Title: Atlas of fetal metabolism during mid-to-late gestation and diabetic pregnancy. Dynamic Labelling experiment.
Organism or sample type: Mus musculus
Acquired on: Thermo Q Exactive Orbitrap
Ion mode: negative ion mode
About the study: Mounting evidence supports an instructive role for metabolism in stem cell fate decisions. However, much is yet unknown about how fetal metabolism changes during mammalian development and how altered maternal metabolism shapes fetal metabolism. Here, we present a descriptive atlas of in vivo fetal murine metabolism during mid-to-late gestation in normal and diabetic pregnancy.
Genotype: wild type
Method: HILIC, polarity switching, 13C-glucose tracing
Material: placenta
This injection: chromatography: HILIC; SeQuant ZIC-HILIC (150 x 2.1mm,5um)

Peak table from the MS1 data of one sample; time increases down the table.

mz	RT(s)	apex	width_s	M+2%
166.0458	992	1.0e4	164	-
528.8051	992	9.5e3	28	-
645.8757	992	9.0e3	31	-
343.8954	996	6.4e4	103	-
166.9560	996	2.6e4	198	-
628.7681	996	2.2e4	31	-
286.9244	996	2.0e4	103	-
304.9002	996	1.8e4	117	-
556.7928	996	1.7e4	72	-
612.7944	996	1.5e4	93	-
436.8413	996	1.5e4	106	-
465.8083	996	1.1e4	35	-
180.9596	996	1.1e4	52	-
452.8163	996	1.1e4	24	-
550.7855	996	1.1e4	66	-
840.6971	996	1.0e4	28	-
692.7169	996	9.9e3	106	-
306.9208	999	2.2e4	124	-
347.8847	999	1.9e4	72	-
596.7855	999	1.3e4	21	-
457.8211	999	1.3e4	72	-
253.9263	999	1.2e4	103	-
605.8835	999	1.2e4	72	-
449.8591	999	1.1e4	62	-
108.0441	999	9.2e3	90	-
268.9237	1003	1.5e5	120	-
277.9239	1003	1.4e5	117	-
440.8590	1003	8.1e4	79	-
237.9312	1003	7.3e4	117	-
506.8301	1003	3.1e4	79	-
145.9822	1003	1.7e4	174	-
291.1993	1003	1.4e4	361	-
384.8570	1003	1.3e4	103	-
477.8174	1003	1.3e4	237	-
570.7759	1003	1.2e4	131	-
424.8353	1003	1.1e4	45	-
407.8412	1003	8.8e3	31	-
206.9488	1006	2.1e5	138	-
312.9134	1006	1.3e5	124	-
171.9591	1006	7.3e4	158	-
321.0105	1006	2.1e4	201	-
368.8823	1006	1.8e4	106	-
546.8228	1006	1.7e4	72	-
367.8807	1006	1.6e4	62	-
202.9515	1006	1.6e4	107	-
370.8711	1006	1.3e4	114	-
383.8879	1006	1.2e4	69	-
686.7088	1006	1.1e4	90	-
474.8467	1006	9.6e3	86	-
564.7702	1010	1.0e4	124	-
598.7569	1010	1.0e4	138	-
580.8107	1010	9.3e3	20	-
196.9023	1010	9.1e3	35	-
133.9903	1010	8.6e3	210	-
434.8526	1013	1.9e4	83	-
272.9211	1016	1.5e4	120	-
189.9416	1016	1.0e4	134	-
174.9609	1020	1.3e4	317	-
402.8706	1020	9.4e3	65	-
384.8431	1020	8.6e3	48	-
156.9070	1023	9.1e4	55	-
184.9663	1023	5.5e4	244	-
417.9742	1023	4.4e4	171	-
160.9086	1023	3.2e4	55	-
158.9074	1023	3.1e4	59	-
157.9080	1023	2.1e4	62	-
198.9354	1023	1.3e4	177	-
670.7354	1023	1.2e4	110	-
71.0125	1023	9.4e3	62	-
377.9817	1027	6.7e4	187	-
209.0895	1027	1.6e4	304	-
234.8848	1027	1.1e4	52	-
604.7635	1030	1.8e4	127	-
426.8572	1030	1.6e4	174	-
105.9346	1033	1.4e4	103	-
540.8175	1033	1.1e4	65	-
426.9743	1033	1.0e4	96	-
372.8917	1037	1.6e4	110	-
488.8282	1037	1.6e4	97	-
166.0604	1037	1.3e4	69	-
311.1679	1037	1.2e4	291	-
280.9416	1037	1.1e4	103	-
629.9021	1037	1.0e4	93	-
293.8902	1037	8.7e3	38	-
382.8640	1040	4.8e4	181	-
266.9284	1040	4.2e4	191	-
483.9456	1040	3.0e4	131	-
355.8770	1040	2.7e4	386	-
264.9077	1040	1.9e4	127	-
363.8659	1040	1.9e4	117	-
340.9080	1040	1.7e4	124	-
359.8901	1040	1.7e4	130	-
211.9518	1040	1.2e4	107	-
274.9367	1040	1.1e4	241	-
224.9148	1044	3.6e4	177	-
448.8360	1044	2.8e4	120	-
240.9489	1044	2.7e4	191	-
588.7877	1044	1.3e4	120	-
548.7947	1044	1.3e4	103	-
269.9279	1044	9.6e3	110	-
